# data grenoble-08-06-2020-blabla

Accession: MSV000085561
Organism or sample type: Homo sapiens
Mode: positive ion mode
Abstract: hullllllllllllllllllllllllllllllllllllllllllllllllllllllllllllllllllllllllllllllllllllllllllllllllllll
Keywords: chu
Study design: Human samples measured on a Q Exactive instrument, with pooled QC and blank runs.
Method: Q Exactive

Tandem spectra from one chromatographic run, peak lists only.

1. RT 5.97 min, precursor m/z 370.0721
81.072 [2]; 93.059 [7]; 95.087 [2]; 96.046 [2];
108.046 [6]; 109.103 [2]; 120.046 [7]; 121.054 [30];
124.041 [10]; 135.119 [2]; 138.057 [20]; 139.065 [24];
147.119 [3]; 154.052 [8]; 156.068 [3]; 161.135 [2];
165.014 [2]; 168.014 [2]; 171.001 [5]; 185.055 [8];
186.025 [100]; 370.072 [8]

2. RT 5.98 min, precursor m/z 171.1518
55.056 [10]; 69.071 [3]; 71.931 [4]; 72.046 [62];
78.999 [14]; 83.087 [19]; 84.046 [5]; 88.954 [3];
89.073 [69]; 89.942 [7]; 97.009 [81]; 102.015 [3];
107.953 [9]; 120.026 [45]; 125.963 [9]; 130.010 [38];
130.052 [3]; 130.968 [11]; 147.965 [3]; 148.021 [100];
148.979 [38]; 171.152 [99]

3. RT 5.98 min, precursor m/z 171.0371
55.056 [9]; 69.072 [3]; 72.046 [57]; 78.999 [14];
83.087 [13]; 84.046 [4]; 88.954 [3]; 89.073 [62];
89.942 [4]; 96.955 [2]; 97.010 [82]; 102.015 [4];
107.087 [2]; 120.026 [44]; 125.963 [5]; 130.010 [38];
130.052 [3]; 130.968 [5]; 143.042 [3]; 148.021 [100];
148.979 [18]; 171.037 [7]

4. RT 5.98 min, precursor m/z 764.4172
70.067 [14]; 81.072 [7]; 84.046 [7]; 84.083 [12];
86.098 [10]; 95.087 [6]; 107.087 [7]; 110.073 [8];
119.087 [8]; 120.083 [24]; 145.104 [9]; 159.120 [8];
213.166 [11]; 337.257 [8]; 355.268 [100]; 373.279 [31];
391.290 [14]; 571.353 [14]; 585.335 [17]; 729.380 [8];
747.390 [42]; 764.417 [22]

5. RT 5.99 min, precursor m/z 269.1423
67.056 [14]; 69.035 [22]; 79.056 [20]; 81.072 [18];
83.051 [17]; 91.056 [24]; 93.072 [18]; 105.072 [21];
107.051 [35]; 111.046 [47]; 117.072 [13]; 123.082 [17];
129.057 [100]; 131.087 [29]; 133.067 [27]; 145.103 [38];
173.099 [25]; 187.114 [16]; 191.109 [47]; 215.110 [32];
233.120 [44]; 251.131 [59]

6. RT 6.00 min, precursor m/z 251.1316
67.056 [30]; 69.035 [33]; 79.056 [47]; 81.072 [28];
83.051 [28]; 91.056 [57]; 105.072 [29]; 107.051 [61];
111.046 [49]; 117.072 [24]; 121.067 [23]; 129.057 [95];
131.088 [26]; 133.067 [50]; 145.104 [39]; 169.104 [32];
173.099 [34]; 187.114 [32]; 191.110 [76]; 215.110 [49];
233.121 [83]; 251.131 [100]

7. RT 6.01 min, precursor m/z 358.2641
55.056 [2]; 60.083 [10]; 67.056 [11]; 69.072 [5];
79.056 [1]; 81.072 [42]; 83.087 [2]; 85.030 [13];
85.067 [1]; 95.087 [45]; 97.103 [1]; 137.135 [26];
144.104 [3]; 145.052 [2]; 155.145 [13]; 161.135 [1];
299.190 [2]; 358.264 [100]

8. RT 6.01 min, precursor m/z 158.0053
55.936 [2]; 60.988 [2]; 70.067 [1]; 78.999 [11];
97.010 [41]; 106.994 [25]; 112.077 [2]; 112.114 [3];
120.026 [4]; 125.005 [100]; 128.953 [1]; 130.010 [4];
130.067 [1]; 146.964 [1]; 148.021 [12]; 158.005 [2]

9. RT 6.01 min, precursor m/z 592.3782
57.035 [2]; 60.082 [15]; 69.071 [2]; 71.014 [4];
71.087 [2]; 73.030 [4]; 85.030 [95]; 86.098 [1];
95.014 [2]; 95.088 [2]; 101.025 [2]; 103.041 [2];
104.109 [2]; 113.025 [3]; 131.036 [2]; 141.020 [7];
144.104 [4]; 219.214 [2]; 237.226 [4]; 339.260 [3];
416.342 [21]; 592.378 [100]

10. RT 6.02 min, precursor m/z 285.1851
55.056 [10]; 55.936 [9]; 69.072 [29]; 72.939 [6];
81.071 [5]; 83.062 [12]; 84.046 [47]; 90.949 [9];
95.087 [6]; 101.073 [13]; 111.119 [5]; 128.965 [4];
129.068 [25]; 130.052 [100]; 139.114 [24]; 147.078 [36];
156.141 [12]; 244.042 [15]; 244.088 [4]; 262.054 [26];
268.159 [14]; 285.185 [87]

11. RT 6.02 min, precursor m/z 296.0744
65.040 [13]; 92.051 [2]; 93.035 [10]; 93.059 [6];
94.067 [3]; 99.057 [6]; 108.046 [19]; 134.062 [39];
136.078 [13]; 146.073 [5]; 147.081 [4]; 150.057 [3];
156.014 [2]; 160.089 [8]; 162.069 [4]; 188.085 [10];
189.092 [2]; 190.101 [4]; 194.041 [5]; 198.025 [24];
236.053 [3]; 296.074 [100]

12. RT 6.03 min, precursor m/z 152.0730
65.040 [1]; 79.001 [2]; 82.067 [1]; 88.006 [15];
92.051 [2]; 93.035 [2]; 97.011 [14]; 100.016 [2];
106.017 [1]; 106.067 [1]; 107.051 [2]; 110.062 [89];
111.022 [9]; 111.046 [3]; 115.966 [3]; 116.974 [1];
120.027 [1]; 129.022 [1]; 133.977 [2]; 134.062 [4];
138.982 [1]; 152.073 [100]
